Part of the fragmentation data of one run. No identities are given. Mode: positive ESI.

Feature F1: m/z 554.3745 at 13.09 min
m/z	norm. int. (%)
140.1105	5
150.1254	5
159.1251	7
182.9410	5
197.0384	6
235.1321	5
246.9778	6
251.1425	6
251.1898	7
285.2154	7
341.2618	6
430.8971	6
475.0839	5
511.3376	5
511.4118	6
512.4006	5
513.3994	7
514.4160	8
516.4418	6
516.9739	7
517.4662	6
529.3461	5
551.5452	6
551.6086	13
551.6389	7
551.9920	5
552.3739	8
552.4315	7
552.5536	10
552.6337	9
554.3681	100

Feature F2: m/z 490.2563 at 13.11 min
m/z	norm. int. (%)
108.0760	8
135.0060	6
150.1285	37
151.1294	16
152.1097	8
162.0456	9
172.9888	7
226.9526	6
229.2010	7
273.0943	7
285.1720	8
287.9750	6
301.2036	6
302.1438	6
324.2947	8
334.1016	7
361.0959	28
362.1040	6
362.2063	6
370.3571	7
373.9044	6
429.3528	9
440.2051	7
445.3434	6
451.3466	6
452.3382	9
472.3078	8
473.2858	6
486.6885	7
487.1174	21
487.2946	6
487.4059	7
488.1204	22
488.3370	6
488.4334	12
490.2520	100

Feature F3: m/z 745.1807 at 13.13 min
m/z	norm. int. (%)
134.0181	15
136.1142	24
150.1280	13
158.9595	12
173.0770	31
184.0740	42
285.1820	15
315.2767	12
336.9247	13
341.1849	15
352.1789	19
376.3095	19
403.3033	13
409.7718	13
446.1753	14
462.2712	13
466.9943	15
491.2520	21
525.3522	15
546.3726	20
601.4863	18
602.5264	12
610.3727	15
610.8824	14
611.3792	21
617.5081	12
666.4775	13
725.4614	13
729.3851	14
734.9047	15
741.5646	12
742.3741	12
742.5427	18
743.1986	12
743.6566	24
745.1757	100

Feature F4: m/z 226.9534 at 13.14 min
m/z	norm. int. (%)
97.1079	56
114.9537	49
142.1509	46
158.9635	100
159.9623	57
167.1906	62
179.1761	62
216.1591	39
221.1560	83

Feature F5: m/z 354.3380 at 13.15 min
m/z	norm. int. (%)
87.9933	3
98.9819	8
123.1100	3
125.0052	5
126.0018	4
135.1216	5
158.9707	6
159.1176	2
184.0719	23
185.0769	5
205.1889	3
216.9175	3
226.9577	7
239.2422	4
239.9230	3
252.0485	3
256.2618	7
258.8649	3
264.2667	16
265.2701	7
287.2030	5
298.1647	4
313.1422	4
313.2920	3
329.2772	4
331.2994	8
332.3104	5
343.2889	5
351.9845	2
352.3539	8
354.3348	100

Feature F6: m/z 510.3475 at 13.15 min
m/z	norm. int. (%)
107.0871	5
135.0023	6
158.9654	6
176.1387	5
183.2184	4
203.1840	4
211.0659	4
247.0154	4
262.2444	4
282.3134	6
296.2605	5
306.0722	5
419.1794	5
462.1511	5
465.3569	5
467.3338	5
467.3768	5
492.5598	4
507.4720	7
508.4870	11
508.5797	100
508.6546	5
508.6946	5
510.3443	67

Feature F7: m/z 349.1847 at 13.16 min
m/z	norm. int. (%)
98.9885	15
124.9963	7
184.0713	20
208.9375	13
256.2650	8
264.2715	25
268.2666	4
302.1712	8
339.1842	5
347.1782	9
347.2623	7
347.3446	10
349.1824	100

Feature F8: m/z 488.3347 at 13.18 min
m/z	norm. int. (%)
190.0644	9
216.9252	13
217.1082	8
226.9532	11
227.9584	12
267.8921	11
282.8913	12
350.1837	14
352.8870	11
355.3044	13
361.1050	9
371.3306	10
422.8712	9
444.1641	9
445.3183	10
446.3100	12
447.2773	10
447.3103	23
447.3659	13
449.3887	11
467.2869	8
473.3379	12
481.2597	9
485.2102	9
485.3915	12
485.4688	9
486.2541	9
486.3155	9
486.3544	10
486.3936	11
486.5042	18
486.6711	10
488.3294	100

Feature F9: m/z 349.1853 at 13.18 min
m/z	norm. int. (%)
106.1461	5
158.9596	5
184.0724	28
184.8871	4
239.2332	6
264.2686	19
264.9070	4
301.2105	4
347.1827	4
347.2255	5
347.2552	5
349.1820	100

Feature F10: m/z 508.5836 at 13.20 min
m/z	norm. int. (%)
109.0943	4
135.0058	6
210.2199	4
226.9470	5
242.2873	4
254.2780	5
255.2469	4
270.3097	4
274.9182	5
299.9995	4
311.2999	5
315.0084	4
348.1905	5
372.9585	4
436.1935	5
436.2641	6
442.2746	4
463.7531	4
466.3024	4
466.5302	4
467.3430	4
467.4247	4
469.3543	5
471.3613	4
490.3308	4
502.7120	4
505.3123	4
505.4106	4
505.5495	4
505.7598	5
506.1806	5
506.3975	8
506.4123	6
506.4308	6
506.4721	9
508.5800	100

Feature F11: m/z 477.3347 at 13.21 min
m/z	norm. int. (%)
111.0821	8
118.0535	8
125.0009	8
135.0027	11
172.1105	9
188.7853	5
200.9522	6
217.1024	7
226.9543	7
242.9848	7
270.9828	9
271.9821	7
273.0273	7
289.1414	8
293.2132	5
296.8983	6
342.8819	8
352.1978	6
401.2997	6
416.0726	6
426.3037	6
427.3110	8
430.4351	6
433.2971	7
437.2606	30
438.2643	13
439.1427	9
439.3622	6
444.8104	6
474.4061	6
475.0977	10
475.1886	7
475.3212	74
475.4070	10
477.3329	100

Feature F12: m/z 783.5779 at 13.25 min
m/z	norm. int. (%)
184.0743	4
393.2973	100
394.2990	22
413.2644	49
414.2702	11

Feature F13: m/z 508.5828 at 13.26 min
m/z	norm. int. (%)
109.0983	4
126.0980	7
135.0129	4
135.1124	6
162.1190	4
207.1178	4
216.9117	4
243.1087	6
253.1303	6
254.2493	5
256.2964	6
270.3013	4
360.3138	5
380.2498	4
419.2284	4
463.3200	6
463.4442	4
465.3484	5
465.4128	4
477.4294	4
488.3494	7
489.3086	4
491.4151	5
502.9481	5
505.4609	5
506.4021	9
506.4698	10
506.9909	4
508.5787	100

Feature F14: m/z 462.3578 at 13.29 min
m/z	norm. int. (%)
121.1025	1
166.0781	3
200.9552	1
221.0912	2
227.1962	1
230.1605	1
245.2301	1
254.2455	1
256.0586	1
258.1359	1
300.1756	1
319.2471	1
320.2581	1
324.9048	1
393.2953	1
399.4326	2
421.3181	1
423.1576	1
423.2525	1
454.8948	1
459.2176	1
459.3819	1
460.2621	1
460.3031	1
460.3343	2
460.3895	2
460.4467	1
462.3572	100

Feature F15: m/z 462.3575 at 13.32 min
m/z	norm. int. (%)
132.9881	7
135.0039	5
150.1288	9
158.9673	4
166.0866	5
180.7810	4
182.0086	5
200.9617	7
238.0868	4
242.2830	5
243.9446	6
244.8656	4
282.0555	6
294.1328	7
297.1250	6
319.2545	4
325.0267	5
327.1939	4
349.2500	4
393.2051	5
394.2707	4
394.2965	5
400.2881	4
415.1885	4
419.3270	4
422.2459	6
428.3488	4
458.4502	5
459.3197	4
459.3351	4
459.3471	6
459.4820	5
460.3901	4
460.8011	5
462.3542	100

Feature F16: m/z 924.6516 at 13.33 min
m/z	norm. int. (%)
261.1314	10
471.2453	10
472.2529	6
473.2495	6
475.3859	100
476.3927	20
477.3933	12
479.3434	9

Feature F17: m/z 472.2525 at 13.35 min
m/z	norm. int. (%)
90.9773	21
116.0533	69
142.1226	19
150.1257	23
158.9722	21
162.1040	19
172.1148	100
173.1199	25
197.9729	21
199.1395	25
200.9511	92
204.0960	19
226.9504	20
234.1295	22
265.9706	23
270.9756	20
282.2806	40
288.0394	17
311.3246	25
320.8885	21
336.9251	17
382.1542	25
411.3286	19
429.3141	20
448.2674	17
469.3157	25
469.3756	23
469.4341	21
469.5548	17
470.3797	20
470.4279	17
470.5414	17
472.2518	99

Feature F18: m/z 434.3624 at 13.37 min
m/z	norm. int. (%)
123.0969	8
135.0015	10
155.1562	8
162.0178	9
163.0403	12
167.9971	8
172.1210	7
177.0514	19
184.8899	9
195.0572	8
239.1595	10
239.2579	6
240.0436	8
252.8741	10
287.0202	7
310.3141	9
321.8624	6
359.3148	10
371.2195	9
392.2930	10
392.3206	9
415.2855	5
422.3805	7
429.7170	7
431.3523	11
432.3509	10
432.4072	10
434.3608	100

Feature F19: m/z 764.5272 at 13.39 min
m/z	norm. int. (%)
104.1096	5
122.0987	5
140.1483	4
146.9097	5
150.1292	19
178.1626	5
186.0798	5
189.1355	4
217.1053	4
226.9530	12
230.1874	5
294.9352	7
313.2060	5
339.2946	5
354.8999	5
387.2323	5
432.9698	4
459.7930	4
488.8688	7
561.5583	4
629.7991	5
698.5240	4
704.4164	4
729.1865	5
744.8418	14
745.1770	8
745.2675	6
745.5023	8
752.4836	5
757.8816	5
758.5830	5
761.6189	6
762.5398	8
762.5844	6
764.5220	100

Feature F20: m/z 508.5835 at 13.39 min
m/z	norm. int. (%)
116.0489	4
134.9991	5
162.9412	4
207.0864	4
215.1451	4
215.1830	4
256.2952	8
270.3113	4
311.9425	6
326.2366	4
344.2061	6
370.2806	3
435.2338	5
449.2960	4
465.3359	4
467.3085	3
469.2939	4
469.3456	4
473.2557	4
485.3462	4
491.3273	4
492.5544	3
504.9410	4
505.4727	4
506.2343	4
506.3328	4
506.3923	4
506.4717	19
506.5743	3
508.5804	100

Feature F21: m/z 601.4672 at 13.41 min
m/z	norm. int. (%)
93.0851	5
135.0069	5
136.1137	5
150.1261	7
151.1320	3
164.1425	4
167.9946	3
173.0780	3
184.0817	3
226.9509	3
244.9839	4
260.9476	3
319.2187	3
328.8950	3
328.9239	3
396.9264	4
401.9500	4
436.1645	4
440.1595	3
474.9285	4
485.3902	3
515.2748	3
556.4767	5
558.5255	3
562.4172	3
574.4930	4
580.3464	3
598.4012	5
598.4791	4
598.5604	5
598.6043	10
599.4324	5
599.4791	8
599.5659	7
599.6140	3
601.4641	100

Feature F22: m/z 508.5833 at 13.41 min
m/z	norm. int. (%)
134.9969	5
136.1114	5
150.1330	4
182.1374	5
225.1130	5
225.1667	4
256.3008	3
257.3019	4
265.9511	4
268.2116	3
268.2963	4
270.3145	5
283.2598	4
315.0085	4
332.1332	5
381.2910	3
389.1892	4
391.9305	6
423.3505	5
439.8089	4
442.3334	4
445.2952	4
452.2539	3
463.3591	4
464.3535	4
471.1239	5
476.6997	4
505.3839	3
505.4664	5
506.3938	4
506.4722	10
506.5211	6
506.5608	5
508.5804	100

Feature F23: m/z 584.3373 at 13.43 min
m/z	norm. int. (%)
105.0684	5
116.0554	14
140.1391	5
150.1273	14
156.1382	13
172.1188	9
173.1252	5
174.1112	5
181.1022	6
184.1196	6
256.1828	5
256.2401	5
267.1568	5
268.0825	8
282.2786	15
285.1992	5
341.2581	12
343.0149	5
364.2474	5
373.2293	7
379.9225	5
381.9600	5
395.2155	9
447.9139	5
448.9480	5
455.1836	15
457.1903	5
538.5285	8
539.5107	5
581.4193	7
581.5812	9
582.3658	6
582.4002	14
582.5002	7
582.5964	8
584.3343	100

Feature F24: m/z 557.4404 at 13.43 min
m/z	norm. int. (%)
128.9524	2
150.1269	6
151.1297	2
172.1133	2
201.0483	2
226.9492	3
243.0719	2
254.2561	2
260.0130	2
270.9795	2
282.2817	3
284.9103	3
286.1647	2
334.3058	2
353.1661	2
362.1689	2
383.2719	2
384.2894	2
385.2771	3
430.9105	3
440.9033	2
445.3776	2
492.4710	2
515.4400	2
517.0611	2
526.3798	2
532.0706	2
539.4594	2
554.3631	2
554.5867	2
555.2604	3
555.4000	6
557.4377	100

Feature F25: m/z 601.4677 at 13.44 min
m/z	norm. int. (%)
130.1552	10
135.0987	12
136.1184	11
150.1259	27
158.9711	12
164.1375	10
168.0386	12
184.0981	9
188.9031	12
200.9454	12
226.9489	17
238.0990	10
278.9190	10
294.9370	14
301.1764	15
302.2999	9
302.9300	9
317.1280	9
317.1705	9
323.1923	12
335.2307	10
336.9382	12
394.8913	10
396.2882	11
396.8870	9
430.9105	11
431.9067	9
518.9953	12
560.4841	16
567.3795	9
595.3190	13
597.5969	13
598.4503	12
599.4780	26
599.5333	15
601.4630	100

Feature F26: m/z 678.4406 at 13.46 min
m/z	norm. int. (%)
124.0838	20
150.1272	100
156.0749	21
172.1133	22
177.1601	21
183.9118	25
184.0728	83
190.1525	22
200.9496	31
217.1130	29
226.9551	35
233.1106	21
270.9709	46
271.0089	41
287.1452	25
338.9650	25
357.2432	22
387.2092	25
404.9122	23
405.9180	26
458.9574	20
463.2965	80
464.3021	29
474.9245	32
474.9564	21
489.3138	36
490.3154	33
495.2594	32
507.2353	21
509.4055	23
635.5200	28
637.3387	20
675.5394	31
676.3382	21
676.4603	29
676.6778	48

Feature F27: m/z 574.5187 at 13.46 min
m/z	norm. int. (%)
116.0511	14
119.0894	12
135.0026	11
136.1091	10
137.1257	13
150.1258	23
166.1221	11
172.1133	15
215.1248	10
226.9502	9
236.0337	11
310.3248	16
312.9633	17
357.2620	15
409.7683	13
438.2954	13
448.9632	10
450.0349	10
505.3486	12
509.2618	11
521.2192	12
526.8547	9
533.1683	13
534.0439	17
534.4466	10
536.0431	23
548.4827	16
560.3287	11
570.0419	10
571.3970	11
571.4398	10
571.4894	11
572.5433	24
574.5133	100

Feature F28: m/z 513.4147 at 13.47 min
m/z	norm. int. (%)
116.0511	4
160.1111	3
172.1159	4
176.1576	5
180.9201	4
184.9496	5
212.1201	4
215.0781	6
218.1037	3
226.9472	4
228.2448	5
229.1863	4
252.0901	4
256.2636	12
274.2819	4
283.2645	9
346.1476	4
357.3222	4
380.9610	4
440.2767	4
444.3282	5
466.8143	4
467.3477	4
473.3860	5
475.3088	4
475.3756	4
489.2214	4
509.1989	5
510.3942	6
510.5000	5
510.5648	4
510.5993	10
510.8394	5
511.3900	6
511.4924	4
513.4108	100

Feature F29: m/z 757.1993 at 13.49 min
m/z	norm. int. (%)
125.0033	18
135.1033	19
150.1290	73
158.9673	18
184.0734	100
186.1261	22
226.9502	45
244.1715	18
267.1763	20
270.9762	25
291.2300	20
302.1996	19
305.8755	36
325.8920	21
344.9009	18
363.9255	24
383.2555	20
408.2590	21
438.2795	25
438.7872	19
439.2913	19
441.2984	24
447.2933	23
479.9950	20
496.3398	19
504.3604	21
525.3712	20
525.8594	30
554.3636	24
613.8499	19
685.4385	41
686.4283	24
753.6223	20
754.5775	25
755.5887	28
755.6591	19

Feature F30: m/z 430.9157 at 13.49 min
m/z	norm. int. (%)
107.0873	16
119.1090	9
138.1179	14
158.9624	28
182.8930	8
186.1343	15
197.1311	15
219.1807	13
226.9502	100
227.0034	4
227.1732	12
227.2441	8
244.7596	8
258.0464	9
284.1583	19
294.9423	13
305.2899	13
339.3169	10
362.9268	8
387.2484	14
388.3889	13
389.2797	12
391.3268	8
393.3346	14
428.2445	10
428.2838	13
428.3858	9
429.3170	23
429.3655	15
429.3818	17

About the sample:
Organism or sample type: Streptococcus parasanguinis
Acquired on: maXis
Sample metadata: material: biofilm extract
Dataset: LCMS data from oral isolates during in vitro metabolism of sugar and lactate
